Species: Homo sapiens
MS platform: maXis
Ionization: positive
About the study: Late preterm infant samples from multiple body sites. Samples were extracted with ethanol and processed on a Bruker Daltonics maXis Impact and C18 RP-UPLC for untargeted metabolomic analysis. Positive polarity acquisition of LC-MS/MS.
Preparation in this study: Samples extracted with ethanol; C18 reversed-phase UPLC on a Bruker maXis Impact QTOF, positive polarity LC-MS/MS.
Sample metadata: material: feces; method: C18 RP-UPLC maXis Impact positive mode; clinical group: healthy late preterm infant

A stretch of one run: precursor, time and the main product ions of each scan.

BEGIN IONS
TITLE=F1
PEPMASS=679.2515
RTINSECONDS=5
366.139 21
365.137 100
338.109 7
337.105 44
END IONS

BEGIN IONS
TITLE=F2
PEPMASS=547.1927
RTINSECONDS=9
338.107 19
337.104 100
233.078 14
END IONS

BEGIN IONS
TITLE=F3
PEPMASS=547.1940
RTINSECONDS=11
338.108 22
337.105 100
233.078 13
END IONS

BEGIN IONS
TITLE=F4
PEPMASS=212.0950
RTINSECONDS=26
212.093 6
195.077 9
191.025 4
181.033 5
178.089 4
153.067 6
150.063 10
149.060 50
126.055 40
125.071 46
122.067 7
121.065 100
111.031 5
106.037 11
105.034 98
103.055 15
95.050 19
93.069 11
91.055 10
84.961 5
77.039 8
70.068 6
END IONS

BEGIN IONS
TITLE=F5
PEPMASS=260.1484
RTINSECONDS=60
235.087 8
218.081 4
217.077 50
199.066 21
191.062 5
181.056 6
180.093 57
173.052 3
171.087 100
165.045 3
162.083 16
151.071 6
147.032 3
145.019 4
144.064 14
143.108 4
135.058 4
127.053 16
125.096 8
118.048 17
109.043 3
107.087 6
END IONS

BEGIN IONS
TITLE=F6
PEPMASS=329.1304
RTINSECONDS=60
311.117 3
223.051 6
217.078 11
205.041 24
199.067 8
187.030 18
180.093 4
179.059 6
171.088 4
169.018 7
161.051 6
150.064 4
149.061 100
105.034 29
END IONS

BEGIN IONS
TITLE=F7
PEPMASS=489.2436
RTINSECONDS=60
452.244 4
404.222 5
331.138 4
330.134 17
329.131 100
312.121 5
311.119 38
309.183 6
235.087 7
230.140 19
223.052 9
217.076 20
213.124 7
212.128 4
205.040 28
199.066 7
187.029 13
169.020 5
END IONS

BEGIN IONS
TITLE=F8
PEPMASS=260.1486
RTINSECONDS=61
235.088 11
218.076 5
217.077 69
199.068 24
191.060 11
181.055 5
180.093 64
173.050 6
172.090 5
171.087 100
162.083 15
159.034 5
153.069 5
151.072 9
147.035 6
144.064 15
143.108 11
127.054 20
125.097 17
121.067 7
118.049 24
107.088 5
END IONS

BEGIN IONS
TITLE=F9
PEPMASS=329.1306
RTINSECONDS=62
235.091 3
223.051 5
217.078 7
205.041 16
199.066 4
187.029 10
179.062 3
169.018 3
161.050 5
149.061 100
143.039 4
105.034 24
END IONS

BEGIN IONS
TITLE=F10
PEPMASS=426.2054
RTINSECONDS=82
390.174 3
293.164 3
292.090 4
291.090 8
247.049 4
233.078 4
225.114 15
207.067 11
181.083 13
180.988 4
180.079 100
165.058 14
149.065 6
147.048 6
140.044 10
139.042 45
134.073 7
123.046 9
END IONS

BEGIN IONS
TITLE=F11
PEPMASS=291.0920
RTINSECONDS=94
259.120 3
257.078 4
217.078 3
207.067 11
189.057 6
179.072 7
177.059 5
165.057 12
161.063 17
151.041 4
147.047 34
143.051 5
140.044 7
139.042 100
133.067 3
127.042 3
124.049 6
123.046 56
119.053 6
111.048 5
105.036 4
END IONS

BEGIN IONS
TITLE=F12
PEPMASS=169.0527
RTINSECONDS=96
141.057 46
126.033 28
124.016 5
111.010 100
109.030 6
95.050 6
84.960 13
68.999 16
END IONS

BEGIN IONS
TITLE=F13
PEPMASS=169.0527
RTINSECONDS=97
141.057 33
126.033 43
112.016 6
111.010 100
109.067 6
109.030 5
98.039 8
95.050 5
91.058 5
84.962 15
81.033 6
68.999 15
END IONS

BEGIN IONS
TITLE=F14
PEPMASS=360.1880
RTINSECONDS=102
215.058 5
215.031 5
181.052 14
179.006 6
173.016 7
164.083 10
163.078 98
106.039 6
105.036 100
END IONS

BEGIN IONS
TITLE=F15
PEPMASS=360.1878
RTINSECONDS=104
181.053 24
164.084 6
163.079 100
139.042 8
106.038 4
105.036 54
END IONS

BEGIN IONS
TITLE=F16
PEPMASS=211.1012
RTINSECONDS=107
149.063 39
106.039 8
105.036 100
95.051 11
77.040 3
END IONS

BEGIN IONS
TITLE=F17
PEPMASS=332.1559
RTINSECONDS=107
150.066 11
149.063 100
105.036 27
END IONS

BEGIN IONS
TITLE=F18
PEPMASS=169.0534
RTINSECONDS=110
141.058 43
127.038 4
126.034 26
124.018 7
112.013 6
111.010 100
109.030 4
98.040 3
84.963 4
81.037 4
68.999 11
END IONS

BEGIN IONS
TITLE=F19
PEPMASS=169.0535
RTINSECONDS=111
141.058 35
126.034 30
124.019 4
112.013 5
111.010 100
96.023 3
81.035 4
69.000 12
END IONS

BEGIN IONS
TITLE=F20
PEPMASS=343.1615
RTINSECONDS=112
215.027 5
181.052 12
177.012 3
171.074 3
164.082 6
163.079 91
149.063 3
106.040 8
105.036 100
95.053 4
END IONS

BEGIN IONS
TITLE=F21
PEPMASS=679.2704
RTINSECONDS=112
366.146 25
365.145 100
338.117 13
337.113 57
END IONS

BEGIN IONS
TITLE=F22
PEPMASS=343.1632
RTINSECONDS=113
267.058 3
219.064 5
215.026 5
181.052 4
164.083 12
163.079 100
149.062 4
106.040 6
105.036 100
95.052 4
END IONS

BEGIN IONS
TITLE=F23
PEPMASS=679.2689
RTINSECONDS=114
367.154 4
366.148 19
365.145 100
338.116 13
337.113 46
END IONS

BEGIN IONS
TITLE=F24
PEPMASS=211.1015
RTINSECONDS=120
167.074 6
150.066 5
149.063 37
140.052 8
106.041 6
105.036 100
95.052 10
79.055 4
77.041 8
END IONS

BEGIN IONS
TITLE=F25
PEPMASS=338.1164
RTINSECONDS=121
338.119 100
235.052 38
231.058 31
215.029 62
197.016 30
149.063 34
121.068 22
105.037 54
END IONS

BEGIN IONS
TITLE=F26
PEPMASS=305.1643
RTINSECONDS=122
305.164 100
217.041 2
215.025 2
181.069 3
179.007 2
167.074 2
155.038 2
150.986 2
149.065 2
138.067 2
137.063 34
122.038 3
105.035 3
END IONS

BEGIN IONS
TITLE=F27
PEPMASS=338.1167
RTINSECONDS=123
338.114 100
285.071 43
235.062 30
217.041 24
215.028 59
197.016 36
131.003 27
105.035 74
END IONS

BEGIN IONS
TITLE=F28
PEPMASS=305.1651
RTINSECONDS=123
305.165 100
235.057 2
155.040 2
153.073 1
138.069 3
137.063 37
131.006 1
122.039 2
105.036 3
END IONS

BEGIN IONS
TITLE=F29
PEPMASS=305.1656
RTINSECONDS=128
305.166 100
215.032 1
181.071 1
155.038 1
153.072 1
138.067 3
137.063 24
122.039 2
105.037 1
END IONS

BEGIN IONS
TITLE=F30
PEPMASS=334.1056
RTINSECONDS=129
150.067 11
149.064 100
105.036 26
END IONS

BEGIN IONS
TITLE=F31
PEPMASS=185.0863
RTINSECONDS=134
155.071 4
155.039 14
154.067 37
153.059 28
141.059 8
140.048 8
139.043 68
127.043 42
126.068 7
125.063 100
123.009 5
113.968 5
111.047 35
110.040 45
109.030 5
107.053 4
99.046 13
97.971 5
95.052 7
95.016 35
94.044 8
82.044 4
END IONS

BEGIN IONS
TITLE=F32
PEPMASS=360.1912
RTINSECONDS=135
221.086 5
185.085 14
181.055 14
164.083 7
163.080 100
153.058 6
149.066 10
106.040 5
105.036 69
END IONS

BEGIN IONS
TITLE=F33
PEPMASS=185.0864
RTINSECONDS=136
170.065 7
155.073 8
155.040 16
154.067 45
153.059 37
140.047 7
139.043 91
127.043 46
126.069 8
125.063 100
125.027 6
121.044 8
113.968 8
111.047 40
110.039 54
109.032 11
99.048 19
97.973 8
95.050 6
95.016 43
94.045 11
93.036 7
END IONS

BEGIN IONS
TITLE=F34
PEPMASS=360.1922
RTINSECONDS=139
243.060 6
199.066 4
197.089 4
185.087 3
182.056 13
181.055 100
171.069 5
164.082 7
163.081 68
154.065 5
153.060 6
149.063 3
140.052 5
105.037 38
87.045 5
END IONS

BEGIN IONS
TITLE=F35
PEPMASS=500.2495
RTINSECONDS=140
367.169 21
365.146 12
339.178 37
337.117 22
291.091 14
286.112 62
283.161 26
281.143 11
269.103 21
268.102 100
261.073 21
258.118 31
251.134 14
241.149 22
240.102 23
185.086 38
185.060 44
149.064 11
116.074 33
END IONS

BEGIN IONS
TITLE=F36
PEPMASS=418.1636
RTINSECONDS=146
304.099 24
303.096 90
285.083 6
261.071 6
243.061 6
233.084 18
219.057 6
217.091 7
209.086 16
181.054 12
179.030 6
165.060 12
163.044 9
151.043 100
149.067 15
147.051 8
139.043 8
123.049 18
116.075 15
105.039 10
END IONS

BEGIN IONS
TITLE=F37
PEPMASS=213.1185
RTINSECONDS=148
168.082 8
167.076 93
165.062 6
154.067 9
152.052 5
149.065 52
137.064 5
135.086 9
124.053 5
123.047 16
122.040 6
120.062 7
117.075 7
115.055 5
107.052 21
106.041 10
105.074 12
105.037 100
103.058 6
95.052 22
91.058 10
77.042 9
END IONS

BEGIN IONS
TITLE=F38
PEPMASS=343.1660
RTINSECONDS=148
341.172 3
185.087 11
181.056 5
164.085 7
163.081 84
153.060 10
149.065 3
125.065 3
106.042 11
105.037 100
END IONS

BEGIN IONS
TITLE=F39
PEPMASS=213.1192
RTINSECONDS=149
167.076 58
163.082 5
154.069 8
152.052 5
150.069 7
149.066 26
147.048 5
137.066 5
135.086 14
134.040 5
124.057 6
123.049 8
120.061 6
115.059 9
107.052 23
106.048 8
105.074 12
105.038 100
95.053 14
91.060 9
77.040 6
END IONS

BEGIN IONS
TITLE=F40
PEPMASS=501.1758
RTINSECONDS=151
501.176 100
471.124 2
427.107 1
403.106 3
317.095 3
313.070 2
301.067 1
277.085 1
268.081 3
259.072 1
237.034 2
232.071 1
223.067 1
219.025 1
201.012 1
186.092 3
185.088 17
177.011 1
170.065 2
154.066 1
153.060 3
97.033 1
END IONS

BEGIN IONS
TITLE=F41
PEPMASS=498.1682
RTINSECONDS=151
403.105 6
281.112 5
268.080 5
263.101 3
259.073 5
251.135 4
227.100 7
209.087 7
197.087 6
194.064 6
186.090 7
185.087 100
170.064 7
167.076 6
154.068 8
153.060 19
133.054 4
115.043 6
97.032 4
END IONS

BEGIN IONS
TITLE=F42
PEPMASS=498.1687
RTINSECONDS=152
403.108 6
317.094 3
281.111 5
259.070 4
251.131 6
251.101 4
227.099 7
209.088 8
197.088 8
194.064 6
186.090 10
185.087 100
170.062 5
167.076 3
154.067 7
153.060 20
115.044 5
97.031 4
END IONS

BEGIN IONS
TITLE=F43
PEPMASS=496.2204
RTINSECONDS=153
403.108 3
337.119 3
283.159 5
281.110 3
268.083 5
259.072 6
251.136 7
251.101 4
241.149 3
227.097 4
209.089 8
197.089 7
194.065 5
186.091 12
185.087 100
170.062 8
167.076 6
154.067 9
153.060 19
133.054 3
125.063 3
115.044 5
END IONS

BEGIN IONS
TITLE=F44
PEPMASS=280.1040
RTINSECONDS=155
213.121 20
205.054 6
204.051 64
186.040 13
157.020 4
156.017 49
125.094 8
125.078 4
124.091 100
123.083 4
122.076 8
110.064 5
109.052 4
108.048 58
95.064 4
93.058 4
92.053 35
END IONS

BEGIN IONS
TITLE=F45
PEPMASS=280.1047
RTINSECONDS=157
213.122 19
205.054 5
204.051 60
186.040 14
157.020 4
156.017 49
125.094 8
125.077 4
124.092 100
123.083 4
122.076 8
110.064 6
109.052 4
108.049 59
95.064 5
93.058 4
92.053 38
END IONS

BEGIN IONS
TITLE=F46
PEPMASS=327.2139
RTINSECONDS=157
325.176 44
307.162 6
261.073 8
243.062 9
239.142 9
231.062 5
225.052 7
221.135 5
219.063 7
217.082 10
197.019 5
195.039 5
183.120 37
183.088 6
133.091 36
116.075 55
90.068 5
89.064 100
84.048 6
72.085 8
70.069 8
END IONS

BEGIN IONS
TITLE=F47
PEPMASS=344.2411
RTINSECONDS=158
327.213 9
243.067 5
226.143 4
221.150 4
217.085 5
195.128 4
185.087 13
177.116 14
164.083 7
163.081 92
155.078 3
154.070 7
153.061 6
134.094 3
133.091 72
106.041 7
105.037 84
89.063 100
87.049 4
END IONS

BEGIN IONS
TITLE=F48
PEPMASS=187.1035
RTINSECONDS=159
151.082 7
141.074 3
124.089 7
123.085 98
109.070 3
106.078 3
105.074 35
105.048 11
103.057 3
96.093 5
95.089 100
95.053 12
93.073 10
91.058 6
86.065 3
82.074 3
81.074 38
79.058 45
77.043 4
67.058 9
END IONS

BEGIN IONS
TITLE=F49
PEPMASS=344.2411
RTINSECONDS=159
279.092 3
269.111 3
243.060 4
185.088 9
164.084 14
163.082 83
154.067 4
153.063 6
133.091 8
125.066 3
106.040 9
105.038 100
89.065 13
END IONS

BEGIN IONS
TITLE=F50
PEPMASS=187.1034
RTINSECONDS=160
139.043 3
125.062 6
124.088 5
123.084 65
109.071 4
105.073 31
105.046 6
96.093 5
95.089 100
95.058 7
93.074 11
91.058 5
82.078 4
81.073 27
80.054 4
79.058 33
67.058 12
END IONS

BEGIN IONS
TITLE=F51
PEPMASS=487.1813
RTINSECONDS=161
485.230 5
406.252 5
303.084 6
302.087 15
301.084 100
299.154 7
293.170 3
281.149 5
267.129 8
265.165 9
261.073 9
243.063 5
226.036 3
216.131 8
210.088 5
209.086 46
180.106 4
149.063 3
116.074 4
END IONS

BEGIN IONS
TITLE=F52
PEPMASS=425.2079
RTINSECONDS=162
407.197 10
390.189 11
389.186 53
342.167 11
341.163 52
282.145 5
265.136 16
264.133 100
263.150 17
247.126 6
246.123 18
242.112 7
228.110 8
210.100 5
202.094 7
198.099 18
166.067 6
162.098 8
144.087 6
132.086 9
120.085 19
116.075 19
END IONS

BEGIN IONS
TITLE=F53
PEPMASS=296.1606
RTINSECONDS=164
215.031 15
203.076 7
197.019 12
177.036 5
159.002 6
151.044 8
128.991 5
122.074 9
121.070 100
105.038 8
103.058 13
98.978 7
91.059 8
END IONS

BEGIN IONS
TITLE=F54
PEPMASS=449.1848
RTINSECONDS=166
281.100 4
257.101 3
245.085 4
233.088 4
230.110 15
229.106 100
211.096 5
188.077 10
185.087 13
184.083 89
183.099 24
159.098 3
156.087 4
149.063 3
130.069 19
END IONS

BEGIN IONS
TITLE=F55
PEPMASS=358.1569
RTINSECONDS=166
261.076 3
215.094 5
197.132 4
179.114 3
168.093 6
167.088 100
164.082 4
163.081 47
149.065 6
139.086 4
137.067 4
122.065 4
117.081 5
116.075 58
106.040 4
105.037 41
104.055 7
84.049 5
70.069 6
END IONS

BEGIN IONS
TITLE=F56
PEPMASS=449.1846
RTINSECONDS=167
268.091 3
257.101 3
253.109 4
245.089 4
231.115 3
230.108 20
229.106 100
188.079 12
187.078 3
185.086 7
184.082 86
183.098 35
167.077 8
159.096 4
156.086 5
146.066 7
144.086 3
131.073 3
130.070 26
END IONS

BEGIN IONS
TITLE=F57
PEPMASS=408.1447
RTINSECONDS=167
392.217 6
391.212 42
363.172 6
323.208 5
268.091 21
250.080 25
225.119 7
203.062 5
199.037 5
141.061 5
139.042 7
127.042 7
125.047 14
124.045 100
121.070 5
111.049 7
109.033 10
107.036 6
106.033 61
106.013 5
105.038 10
81.038 7
END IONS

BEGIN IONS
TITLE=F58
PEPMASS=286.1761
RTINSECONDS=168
284.167 15
266.154 9
240.172 13
217.087 5
215.033 7
203.068 4
197.022 4
173.069 8
172.068 100
168.084 4
167.077 8
154.056 11
144.072 49
142.092 8
134.063 4
131.091 5
128.076 11
126.060 18
107.052 6
105.073 4
105.040 4
91.059 4
END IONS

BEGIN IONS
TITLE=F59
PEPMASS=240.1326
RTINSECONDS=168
240.132 25
127.062 6
126.060 100
123.085 4
111.037 11
105.039 7
99.049 3
95.053 3
73.033 3
END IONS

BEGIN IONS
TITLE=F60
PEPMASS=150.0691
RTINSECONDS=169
106.042 6
105.039 100
96.057 5
95.053 27
78.045 4
77.041 14
END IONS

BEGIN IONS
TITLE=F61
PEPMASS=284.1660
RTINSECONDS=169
284.165 49
282.145 13
266.155 25
265.151 100
247.135 7
233.080 10
215.031 11
195.109 8
172.067 31
167.077 55
165.094 7
163.080 12
149.065 11
144.070 25
135.087 17
133.070 8
126.062 10
107.053 7
105.039 23
103.059 10
95.054 7
91.058 8
END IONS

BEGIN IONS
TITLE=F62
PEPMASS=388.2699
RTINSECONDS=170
371.244 14
327.210 3
239.160 4
205.100 4
177.119 30
134.094 7
133.091 77
107.074 3
90.068 4
89.064 100
END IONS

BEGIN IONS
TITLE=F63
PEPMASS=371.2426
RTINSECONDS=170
369.204 10
369.167 4
285.073 4
205.049 5
179.006 4
177.118 7
169.024 4
149.066 11
137.064 5
133.091 51
105.039 7
89.064 100
87.049 7
END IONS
